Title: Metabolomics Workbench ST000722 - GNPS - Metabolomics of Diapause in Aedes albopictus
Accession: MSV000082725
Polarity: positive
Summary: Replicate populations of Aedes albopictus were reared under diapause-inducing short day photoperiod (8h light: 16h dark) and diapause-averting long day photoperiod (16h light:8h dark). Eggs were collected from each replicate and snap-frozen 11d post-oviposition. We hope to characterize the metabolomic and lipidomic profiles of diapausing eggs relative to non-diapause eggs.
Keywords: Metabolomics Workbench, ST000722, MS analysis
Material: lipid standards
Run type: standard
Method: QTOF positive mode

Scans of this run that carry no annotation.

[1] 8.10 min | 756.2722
88.1125 100
89.1207 4
227.1305 14
270.0853 16
355.0652 6
365.1365 23
415.0287 30
415.0574 10
467.4127 21
483.3589 47
551.5045 11
637.2072 30
649.1302 12

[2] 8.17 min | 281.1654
94.0406 3
95.0417 1
121.0304 4
121.0436 1
122.0292 4
123.0334 5
149.0233 56
150.0264 84
151.0286 100
205.0885 3
206.0894 9
207.0918 21
207.1176 2
220.9278 1
281.1684 28

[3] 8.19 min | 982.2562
207.0316 1
223.0627 1
266.9989 3
281.0507 7
297.0833 3
299.0638 1
341.0186 7
355.0703 23
371.1021 30
373.0820 1
415.0383 1
429.0903 14
445.1206 21
503.1089 3
519.1398 5
521.1190 1
593.1574 1
595.1381 1
982.2598 100

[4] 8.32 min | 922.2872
221.0866 1
223.0604 1
267.0011 2
281.0502 3
297.0833 2
341.0185 7
355.0689 18
371.1028 21
415.0533 1
429.0885 10
445.1202 16
503.0997 2
519.1425 4
593.1633 1
862.4354 1
862.4990 1
886.3934 1
922.2919 100

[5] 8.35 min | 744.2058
147.0663 1
207.0344 1
221.0844 3
266.9988 1
281.0515 13
295.1088 1
326.9655 1
341.0174 6
355.0710 5
415.0382 5
429.0876 8
489.0908 1
503.1083 11
725.1773 1
744.2043 100

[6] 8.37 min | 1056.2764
223.0645 1
266.9995 1
281.0503 3
297.0834 1
341.0175 3
355.0683 12
371.1006 16
429.0883 6
445.1194 11
503.1059 2
519.1385 2
1052.9088 1
1056.2758 100

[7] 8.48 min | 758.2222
73.0473 1
147.0651 4
207.0317 3
221.0839 8
266.9985 2
281.0511 31
295.1032 2
324.9861 1
326.9659 3
341.0180 16
355.0703 12
369.1212 1
400.9856 1
415.0368 12
429.0887 21
445.1208 1
475.0030 1
503.1074 29
563.0748 1
741.1965 2
755.8085 2
758.2205 100

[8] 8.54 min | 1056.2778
223.0632 1
266.9988 1
281.0514 4
297.0824 1
341.0178 4
355.0703 14
371.1015 21
415.0364 1
429.0884 10
445.1199 15
503.1078 2
519.1385 3
593.1564 1
1052.9064 1
1056.2775 100

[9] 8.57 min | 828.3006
86.0700 2
88.1123 44
768.3823 2
793.5322 3
828.3119 100

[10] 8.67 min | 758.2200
147.0657 1
207.0321 1
221.0844 3
266.9975 1
281.0515 13
295.1035 1
326.9675 1
341.0183 6
355.0699 4
415.0376 4
429.0887 7
503.1075 11
741.1956 1
755.8068 1
758.2236 100

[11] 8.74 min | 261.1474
98.9737 47
98.9799 12
158.9974 30
201.0226 100

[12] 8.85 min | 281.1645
121.0280 4
122.0324 3
123.0335 3
149.0232 55
150.0268 81
151.0283 100
205.0849 4
206.0896 9
207.0914 20
281.1656 30

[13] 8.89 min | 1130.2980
266.9994 1
281.0508 3
297.0822 1
341.0181 4
355.0699 12
371.1008 17
415.0369 1
429.0888 8
445.1199 12
503.1075 2
519.1387 2
1126.6837 1
1130.2966 100

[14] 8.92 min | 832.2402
147.0653 2
207.0324 3
221.0844 12
266.9992 4
281.0517 20
295.1036 3
326.9668 2
341.0184 8
355.0702 48
369.1216 1
400.9850 3
415.0367 8
429.0897 12
489.0552 2
503.1073 12
577.1267 6
815.2139 4
829.5908 2
832.2393 100

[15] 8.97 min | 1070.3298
266.9969 1
281.0495 2
297.0818 1
341.0171 3
355.0704 8
371.0999 12
429.0865 6
445.1187 10
503.1087 1
519.1389 2
663.4495 1
1070.3186 100

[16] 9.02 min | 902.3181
88.1128 14
230.1424 2
784.6082 8
842.3990 2
885.3503 1
885.3881 3
893.1303 2
902.3060 100

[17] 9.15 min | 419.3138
71.0876 9
85.1022 6
89.1192 1
121.0278 1
127.1502 9
141.1074 1
149.0223 71
167.0317 8
275.1609 11
275.1860 1
293.1678 4
293.1804 8
298.8760 1
298.9065 1
340.8600 3
358.9449 4
363.1634 1
402.2228 3
402.3318 2
419.3142 100

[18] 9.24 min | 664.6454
384.1555 1
439.2018 1
440.2075 2
495.2671 2
496.2662 6
551.3197 1
551.3373 2
552.3290 7
607.3988 2
608.3970 10
629.5375 1
646.6260 1
647.6565 1
662.5320 1
664.6469 100

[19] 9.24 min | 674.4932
359.3458 15
639.6221 100
657.6369 2

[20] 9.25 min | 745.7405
88.0747 5
88.0815 2
88.1130 33
360.3568 1
641.6277 8
679.5903 1
680.6117 1
685.5942 3
685.6342 3
710.5288 2
745.7319 100

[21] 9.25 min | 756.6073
337.2413 19
397.2875 2
397.3040 1
696.5834 27
756.6031 100

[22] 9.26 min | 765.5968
102.1276 4
107.9673 1
344.2530 1
579.5309 3
579.5675 1
580.5406 23
664.4567 1
664.6356 2
680.6169 81
683.6270 2
683.6639 1
703.6110 4
763.1678 1
765.5868 100

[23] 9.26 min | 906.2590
147.0650 2
207.0315 3
221.0844 10
266.9994 3
281.0512 12
295.1039 4
326.9664 1
341.0184 14
355.0703 30
369.1220 2
400.9855 2
415.0372 4
429.0886 42
475.0004 1
489.0546 2
503.1069 6
563.0712 1
577.1234 2
651.1428 2
889.2327 5
903.3618 2
906.2579 100

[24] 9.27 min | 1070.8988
413.2643 91
414.2678 2
607.3912 1
663.4468 7
679.6301 2
680.4733 2
680.6171 100
1070.8925 94

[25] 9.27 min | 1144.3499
221.0803 1
281.0526 6
341.0196 4
341.0399 1
355.0719 13
371.1018 19
429.0876 9
445.1234 15
503.0977 1
519.1335 3
1084.4965 4
1140.7228 2
1144.3412 100

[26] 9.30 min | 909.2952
207.0318 11
221.0838 35
222.0844 18
223.0815 13
281.0509 32
282.0516 23
283.0495 17
295.1025 11
341.0166 33
342.0174 29
343.0155 27
344.0167 12
355.0701 71
356.0712 68
357.0688 64
358.0688 31
429.0887 75
430.0896 99
431.0874 100
432.0876 69
505.1066 10
892.2296 29

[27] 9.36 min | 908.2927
207.0325 10
221.0845 32
222.0854 9
223.0824 8
281.0513 34
282.0523 12
283.0499 13
295.1039 11
341.0184 34
342.0171 18
343.0164 20
355.0707 82
356.0708 43
357.0689 52
415.0384 7
429.0897 100
430.0904 65
431.0878 97
503.1068 8
505.1064 11
891.2332 21
905.3624 8

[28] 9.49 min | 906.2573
207.0326 1
221.0842 3
266.9984 1
281.0504 4
295.1016 1
341.0175 5
355.0717 12
369.1254 1
400.9910 1
415.0446 1
429.0902 17
489.0497 1
503.1082 2
889.2422 1
906.2609 100

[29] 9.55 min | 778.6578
193.0175 2
209.0123 2
221.0477 15
237.0430 4
461.2950 6
473.3320 26
489.3262 4
491.3423 4
701.5713 1
713.5648 3
725.6113 11
731.5890 4
743.4701 1
743.6200 100
760.6438 2
760.6710 1
761.6271 15
778.6585 86

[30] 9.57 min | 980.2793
147.0656 2
207.0324 3
221.0847 10
266.9996 2
281.0515 18
295.1039 5
326.9664 1
341.0186 10
355.0707 20
369.1225 4
400.9855 1
415.0374 7
429.0888 29
475.0053 1
489.0564 1
503.1079 27
577.1252 1
651.1476 1
725.1628 2
963.2538 7
977.1483 2
980.2781 100
